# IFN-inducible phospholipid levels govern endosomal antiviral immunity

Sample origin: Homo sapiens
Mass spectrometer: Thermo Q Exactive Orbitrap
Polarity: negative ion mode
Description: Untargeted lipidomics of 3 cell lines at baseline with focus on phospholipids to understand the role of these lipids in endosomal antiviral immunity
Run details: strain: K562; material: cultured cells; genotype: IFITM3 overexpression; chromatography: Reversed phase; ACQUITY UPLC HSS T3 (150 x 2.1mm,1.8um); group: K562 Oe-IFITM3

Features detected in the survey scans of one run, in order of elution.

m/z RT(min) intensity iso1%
564.333 6.75 8.4e3 -
257.213 6.75 5.4e3 -
489.229 6.75 4.8e3 -
209.155 6.75 4.3e3 -
279.165 6.75 3.8e3 -
983.620 6.75 7.8e3 -
285.208 6.75 6.9e3 -
1281.005 6.75 4.8e3 -
837.552 6.75 4.6e3 -
271.193 6.75 4.4e3 -
162.067 6.75 4.4e3 -
255.247 6.76 6.4e3 -
155.082 6.76 5.4e3 -
353.202 6.76 5.3e3 -
255.161 6.76 5.0e3 -
237.951 6.78 5.2e3 -
246.982 6.78 4.5e3 -
265.218 6.78 4.4e3 -
153.092 6.78 4.2e3 -
452.956 6.78 4.1e3 -
311.189 6.78 4.0e3 -
195.103 6.78 3.9e3 -
552.334 6.78 3.9e3 -
150.067 6.79 2.0e4 -
925.578 6.79 1.2e4 51
304.911 6.79 9.1e3 -
409.237 6.79 8.8e3 -
432.196 6.79 6.4e3 -
182.857 6.79 4.3e3 -
792.608 6.79 4.0e3 -
188.083 6.79 3.8e3 -
621.323 6.80 2.2e4 31
285.245 6.80 7.3e3 -
200.137 6.80 4.2e3 -
939.594 6.81 1.0e4 48
306.908 6.81 7.9e3 -
195.139 6.81 5.4e3 -
308.906 6.81 5.1e3 -
207.139 6.81 4.4e3 -
419.322 6.81 4.2e3 -
227.208 6.81 3.7e3 -
449.329 6.83 6.5e3 -
266.152 6.83 5.1e3 -
179.082 6.83 3.9e3 -
182.921 6.83 3.7e3 -
881.552 6.84 1.2e4 49
256.201 6.84 4.6e3 -
895.568 6.85 1.1e4 61
500.281 6.86 2.7e4 28
524.281 6.86 7.9e3 -
248.583 6.87 1.1e4 -
837.523 6.88 1.3e4 56
588.333 6.88 1.1e4 -
583.331 6.88 1.0e4 -
845.613 6.88 5.4e3 -
429.288 6.89 2.6e4 -
150.067 6.89 1.9e4 -
851.542 6.89 1.5e4 56
602.349 6.89 9.3e3 -
183.077 6.89 4.6e3 -
253.146 6.89 4.3e3 -
325.166 6.89 3.8e3 -
181.087 6.90 4.6e3 -
762.568 6.90 4.4e3 -
379.271 6.90 4.2e3 -
239.872 6.90 3.7e3 -
476.280 6.92 2.1e4 32
289.947 6.92 4.9e3 -
779.606 6.92 3.7e3 -
255.247 6.93 6.0e3 -
373.012 6.93 5.3e3 -
242.185 6.93 5.2e3 -
1165.990 6.93 5.2e3 -
209.119 6.93 5.1e3 -
272.862 6.93 4.7e3 -
299.160 6.93 4.4e3 -
807.515 6.93 2.1e4 58
370.952 6.93 4.9e3 -
227.196 6.93 3.8e3 -
793.499 6.95 1.8e4 47
150.067 6.95 1.6e4 -
236.141 6.95 4.2e3 -
526.317 6.96 1.2e4 -
358.996 6.96 5.1e3 -
221.082 6.96 4.6e3 -
217.076 6.96 4.4e3 -
204.114 6.96 4.2e3 -
238.949 6.96 4.2e3 -
183.077 6.96 3.7e3 -
395.268 6.96 3.7e3 -
313.240 6.96 2.1e4 -
540.333 6.96 1.1e4 -
585.367 6.96 9.4e3 -
157.872 6.96 5.5e3 -
228.169 6.96 4.4e3 -
788.584 6.96 4.2e3 -
191.984 6.96 4.0e3 -
564.333 6.97 2.8e4 38
571.351 6.97 1.1e4 -
158.090 6.97 4.0e3 -
369.129 6.97 3.9e3 -
578.349 6.98 2.4e4 35
749.473 6.98 1.4e4 47
241.120 6.98 4.7e3 -
255.136 6.98 4.7e3 -
245.896 6.98 3.8e3 -
391.227 7.00 2.9e4 29
255.223 7.00 4.8e3 -
209.155 7.00 4.8e3 -
237.917 7.00 4.2e3 -
452.956 7.00 4.1e3 -
416.024 7.00 3.8e3 -
383.145 7.00 3.7e3 -
165.041 7.01 3.3e4 -
763.489 7.01 2.2e4 47
379.281 7.01 4.2e3 -
192.103 7.01 3.8e3 -
150.067 7.02 1.5e4 -
167.071 7.02 5.1e3 -
163.040 7.02 3.7e3 -
251.203 7.03 1.0e4 -
305.024 7.03 4.9e3 -
339.222 7.03 4.5e3 -
288.949 7.03 4.2e3 -
204.941 7.03 4.2e3 -
513.312 7.04 2.9e4 37
255.089 7.04 4.4e3 -
234.982 7.04 4.1e3 -
211.064 7.04 3.7e3 -
719.462 7.05 1.8e4 33
705.446 7.05 1.0e4 53
295.265 7.05 4.7e3 -
237.150 7.06 6.2e3 -
1281.002 7.06 4.4e3 -
557.339 7.07 2.0e4 33
237.187 7.07 5.1e3 -
628.364 7.08 7.0e3 -
325.313 7.08 4.6e3 -
601.365 7.09 1.2e4 42
689.418 7.09 5.4e3 -
197.852 7.09 4.7e3 -
675.436 7.10 1.3e4 38
645.392 7.10 9.8e3 -
614.349 7.10 8.8e3 -
311.152 7.10 6.0e3 -
196.025 7.10 4.8e3 -
373.012 7.10 3.9e3 -
363.223 7.11 1.0e4 -
435.254 7.11 5.6e3 -
421.299 7.12 6.1e3 -
872.642 7.12 4.9e3 -
593.163 7.12 4.3e3 -
379.271 7.14 5.3e3 -
182.861 7.14 4.3e3 -
246.982 7.14 4.3e3 -
265.182 7.14 4.0e3 -
221.082 7.14 3.7e3 -
165.019 7.14 3.7e3 -
465.129 7.16 7.3e3 -
416.024 7.16 4.8e3 -
631.409 7.17 7.4e3 -
243.161 7.17 5.0e3 -
150.056 7.17 3.7e3 -
747.570 7.18 5.0e3 -
167.107 7.18 5.0e3 -
205.110 7.18 4.2e3 -
403.197 7.19 4.9e3 -
728.560 7.19 4.3e3 -
158.978 7.19 4.0e3 -
417.243 7.21 1.1e4 -
256.201 7.21 4.3e3 -
452.956 7.21 3.9e3 -
183.114 7.22 5.5e3 -
209.155 7.22 4.6e3 -
193.087 7.22 4.3e3 -
1380.999 7.22 3.8e3 -
431.228 7.22 8.4e3 -
271.193 7.22 5.8e3 -
168.103 7.22 5.0e3 -
325.175 7.22 4.0e3 -
524.338 7.24 1.1e4 -
327.255 7.24 1.0e4 -
281.213 7.24 6.5e3 -
243.197 7.24 6.0e3 -
1165.992 7.24 5.8e3 -
245.896 7.24 5.3e3 -
403.129 7.24 5.3e3 -
215.129 7.24 5.1e3 -
192.103 7.24 4.9e3 -
209.119 7.24 4.8e3 -
205.928 7.24 4.2e3 -
526.296 7.25 2.0e4 24
510.322 7.25 9.3e3 -
255.247 7.25 6.5e3 -
217.879 7.25 5.4e3 -
466.126 7.25 4.2e3 -
806.625 7.25 3.8e3 -
685.189 7.26 8.9e3 -
433.335 7.26 4.9e3 -
379.281 7.26 4.6e3 -
